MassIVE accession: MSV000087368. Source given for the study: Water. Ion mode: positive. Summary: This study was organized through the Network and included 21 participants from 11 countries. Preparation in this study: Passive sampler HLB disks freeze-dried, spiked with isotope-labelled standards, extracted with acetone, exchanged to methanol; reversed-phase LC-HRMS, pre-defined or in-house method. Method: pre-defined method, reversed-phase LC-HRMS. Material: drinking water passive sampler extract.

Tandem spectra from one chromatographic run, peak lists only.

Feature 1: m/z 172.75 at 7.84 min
55.053;0.05,67.053;0.04,77.037;0.05,79.053;0.05,80.972;0.13,91.052;0.11,98.983;1.00,105.068;0.07,115.052;0.05,119.083;0.04,128.058;0.04,128.061;0.04,129.067;0.04,141.069;0.03

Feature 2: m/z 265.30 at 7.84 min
91.054;0.52,105.068;1.00,119.079;0.52,119.082;0.83,121.062;0.56,129.069;0.53,131.083;0.85,133.101;0.63,135.076;0.52,141.069;0.51,142.076;0.49,143.083;0.94,145.097;0.59,145.100;0.67,155.084;0.58,157.096;0.65,157.101;0.68,159.076;0.66,159.080;0.52,159.113;0.56,159.117;0.59,161.090;0.52,161.094;0.49,169.097;0.53,169.102;0.52,171.111;0.59,171.118;0.53,173.094;0.75,173.129;0.49,183.114;0.51,185.093;0.49,185.097;0.50,187.110;0.61,199.109;0.52,211.109;0.49,213.125;0.55

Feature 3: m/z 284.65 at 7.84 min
105.066;0.77,105.068;0.62,107.081;0.47,107.084;0.45,109.063;0.48,119.082;0.73,119.085;0.83,119.088;0.46,123.078;0.50,131.083;0.60,133.100;0.71,133.103;0.49,135.079;0.49,143.082;0.72,143.087;0.44,145.102;0.81,149.094;0.56,155.083;0.52,157.096;0.76,157.099;1.00,159.078;0.66,161.092;0.44,161.098;0.50,169.097;0.55,171.112;0.48,171.118;0.70,173.094;0.58,175.107;0.60,177.088;0.47,185.097;0.47,187.110;0.69,195.116;0.57,197.126;0.48,201.123;0.45,217.119;0.43,231.135;0.46

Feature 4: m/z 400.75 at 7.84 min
373.159;0.81,375.147;0.57,375.174;0.65,377.156;0.56,385.137;0.52,385.159;1.00,387.164;0.72,387.181;0.67,389.153;0.78,389.172;0.66,389.186;0.57,391.180;0.64

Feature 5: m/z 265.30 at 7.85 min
105.068;0.81,107.085;0.58,117.067;0.41,119.082;0.67,119.087;0.65,123.078;0.42,123.081;0.38,128.060;0.44,129.066;0.42,129.069;0.39,131.084;0.57,133.101;0.50,135.079;0.48,142.077;0.40,143.085;0.79,145.099;1.00,147.079;0.43,155.084;0.56,157.098;0.76,159.078;0.50,159.082;0.48,159.112;0.41,159.115;0.44,161.094;0.60,169.102;0.40,171.116;0.44,173.094;0.64,173.131;0.40,175.111;0.43,185.095;0.47,185.133;0.45,187.110;0.57,187.114;0.54,199.107;0.39,199.111;0.57,213.127;0.51

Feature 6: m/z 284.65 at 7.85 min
105.068;0.64,107.085;0.60,109.061;0.52,117.067;0.56,119.083;1.00,119.090;0.58,121.060;0.61,129.069;0.68,131.083;0.78,133.096;0.55,133.101;0.75,135.078;0.83,143.083;0.96,145.099;0.81,145.104;0.56,147.077;0.58,147.114;0.68,157.101;0.83,159.076;0.61,159.082;0.59,159.115;0.57,161.094;0.63,161.098;0.52,165.068;0.55,171.112;0.55,171.116;0.61,173.090;0.56,173.096;0.79,175.113;0.55,185.093;0.69,185.133;0.52,187.112;0.60,197.130;0.55,199.107;0.55,201.091;0.61,203.105;0.61

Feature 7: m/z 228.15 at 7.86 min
55.054;0.34,77.037;0.30,79.052;0.41,81.068;0.34,91.053;0.79,93.067;0.57,105.069;1.00,107.083;0.39,107.085;0.36,109.064;0.29,115.053;0.49,117.067;0.46,119.084;0.73,121.063;0.38,123.076;0.28,128.060;0.45,129.066;0.54,131.083;0.54,133.098;0.35,135.078;0.33,141.067;0.37,141.070;0.35,142.073;0.32,142.076;0.41,143.083;0.55,145.099;0.68,147.080;0.31,155.083;0.43,157.098;0.44,159.115;0.40,161.091;0.29,161.096;0.32,165.068;0.32,169.099;0.33,171.114;0.29,173.094;0.31

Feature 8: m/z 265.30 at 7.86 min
105.070;0.86,107.084;0.53,117.068;0.60,119.084;0.91,121.062;0.47,128.061;0.75,129.067;0.65,131.081;0.77,131.086;0.72,133.098;0.57,135.076;0.55,135.080;0.58,143.083;0.74,143.087;0.77,145.100;0.80,147.080;0.49,155.084;0.84,157.096;1.00,159.080;0.63,159.115;0.72,161.094;0.57,167.084;0.48,169.099;0.61,171.114;0.77,173.096;0.64,175.108;0.54,183.114;0.53,185.095;0.49,185.130;0.57,187.108;0.50,187.112;0.63,189.089;0.54,197.092;0.49,213.125;0.65,215.105;0.47,215.142;0.49

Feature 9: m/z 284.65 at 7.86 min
105.067;1.00,107.085;0.54,119.082;0.76,119.085;0.78,123.076;0.48,129.069;0.56,131.081;0.70,131.086;0.45,133.064;0.50,133.101;0.56,135.078;0.51,143.083;0.74,145.097;0.53,145.100;0.67,147.079;0.46,157.096;0.64,157.100;0.47,157.103;0.47,159.080;0.49,159.114;0.54,161.091;0.48,161.094;0.44,161.098;0.45,169.100;0.47,171.113;0.46,171.118;0.46,173.092;0.54,173.096;0.55,185.091;0.45,185.097;0.46,187.112;0.45,195.113;0.47,195.117;0.44,199.110;0.46,211.111;0.65,227.102;0.44

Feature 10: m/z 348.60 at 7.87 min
105.067;0.68,107.084;0.67,119.082;0.70,121.062;0.63,131.085;0.68,135.076;0.78,135.080;0.75,145.099;0.64,149.093;0.80,151.074;0.70,157.096;0.65,157.100;0.69,161.096;0.84,171.116;0.71,173.092;0.61,173.098;0.63,187.110;0.70,189.089;0.72,195.115;0.66,199.110;0.61,209.131;0.65,213.125;0.62,223.109;0.65,225.126;0.62,227.104;0.70,331.147;0.92,331.160;1.00,333.166;0.87,335.144;0.63,343.148;0.69,343.153;0.98,345.133;0.67,345.151;0.77,345.159;0.97,345.164;0.67,345.169;0.95

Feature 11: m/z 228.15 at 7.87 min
55.053;0.31,79.055;0.36,91.053;0.67,93.069;0.76,105.067;1.00,105.070;0.89,107.081;0.35,107.084;0.47,109.064;0.36,115.050;0.35,115.053;0.46,117.068;0.38,119.082;0.83,121.063;0.35,121.099;0.30,123.078;0.34,128.060;0.61,129.069;0.60,131.083;0.62,133.098;0.42,135.076;0.32,135.080;0.32,141.067;0.40,142.074;0.43,142.078;0.35,143.082;0.55,143.085;0.62,145.100;0.64,155.081;0.32,157.098;0.42,157.101;0.45,159.078;0.34,159.115;0.42,161.096;0.39,171.113;0.36,173.094;0.32

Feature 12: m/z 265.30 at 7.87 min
91.051;0.48,91.054;0.55,105.067;0.88,105.070;0.79,107.084;0.62,117.067;0.57,119.082;0.87,119.085;0.81,123.078;0.57,129.067;0.55,131.083;0.82,133.098;0.62,143.082;0.78,143.085;0.71,145.099;0.95,147.079;0.59,155.084;0.56,156.089;0.47,157.100;1.00,159.076;0.63,159.080;0.69,159.115;0.68,161.096;0.47,163.110;0.49,169.099;0.56,169.104;0.58,171.113;0.66,171.118;0.53,173.094;0.77,173.102;0.56,181.101;0.51,183.114;0.55,185.095;0.50,199.112;0.50,211.109;0.48,213.125;0.54
